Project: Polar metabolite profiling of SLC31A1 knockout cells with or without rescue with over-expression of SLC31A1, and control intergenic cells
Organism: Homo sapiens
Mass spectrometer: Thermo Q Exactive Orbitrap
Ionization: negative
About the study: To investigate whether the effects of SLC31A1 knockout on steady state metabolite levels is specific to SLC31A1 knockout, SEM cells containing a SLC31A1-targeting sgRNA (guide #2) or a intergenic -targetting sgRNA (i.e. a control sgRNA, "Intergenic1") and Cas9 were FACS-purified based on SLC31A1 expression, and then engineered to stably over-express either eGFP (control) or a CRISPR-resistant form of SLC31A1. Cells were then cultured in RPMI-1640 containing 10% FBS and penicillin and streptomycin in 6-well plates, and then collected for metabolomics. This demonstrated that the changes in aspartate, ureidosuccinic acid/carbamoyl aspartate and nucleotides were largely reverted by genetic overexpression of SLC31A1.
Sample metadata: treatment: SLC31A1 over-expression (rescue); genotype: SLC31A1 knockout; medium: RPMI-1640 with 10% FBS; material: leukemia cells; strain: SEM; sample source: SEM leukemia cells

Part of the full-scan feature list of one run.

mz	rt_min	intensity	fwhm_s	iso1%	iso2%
501.018	13.75	4.6e5	12	-	-
289.020	13.75	4.4e5	34	-	-
289.029	13.75	4.0e5	320	-	-
113.024	13.75	3.3e5	31	-	-
170.943	13.77	1.1e6	13	-	-
138.988	13.77	3.6e5	70	-	-
287.005	13.80	5.5e5	10	11	-
225.008	13.80	4.2e5	10	-	-
791.941	13.80	4.1e5	37	-	-
76.970	13.83	3.2e6	44	-	-
209.009	13.85	2.6e6	11	10	-
165.019	13.88	1.2e6	15	8	-
139.975	13.88	3.9e5	16	-	-
140.983	13.91	3.9e6	11	6	-
138.020	13.91	1.7e6	11	-	-
259.010	13.91	7.7e5	13	-	-
127.004	13.91	3.3e5	19	-	-
105.019	13.94	1.5e6	10	-	-
219.015	13.94	6.0e5	13	-	-
172.932	13.94	3.7e5	11	-	-
135.030	13.99	1.8e6	21	-	-
96.977	13.99	1.3e6	13	-	-
138.020	14.04	1.4e6	6	-	-
105.019	14.10	1.4e6	6	-	-
173.957	14.10	4.1e5	251	-	-
131.083	14.12	2.2e6	21	7	-
96.978	14.12	1.2e6	8	-	-
154.947	14.12	1.2e6	252	-	-
195.086	14.12	8.6e5	21	-	-
235.954	14.12	6.8e5	19	-	-
237.125	14.12	5.7e5	288	-	-
117.929	14.12	5.3e5	252	-	-
172.958	14.15	4.1e6	252	-	-
183.113	14.15	2.3e6	21	-	-
369.198	14.15	7.2e5	15	-	-
313.931	14.15	6.8e5	17	-	-
232.925	14.15	6.2e5	67	-	-
138.093	14.15	3.2e5	19	-	-
178.060	14.15	3.1e5	21	-	-
105.019	14.26	1.4e6	13	-	-
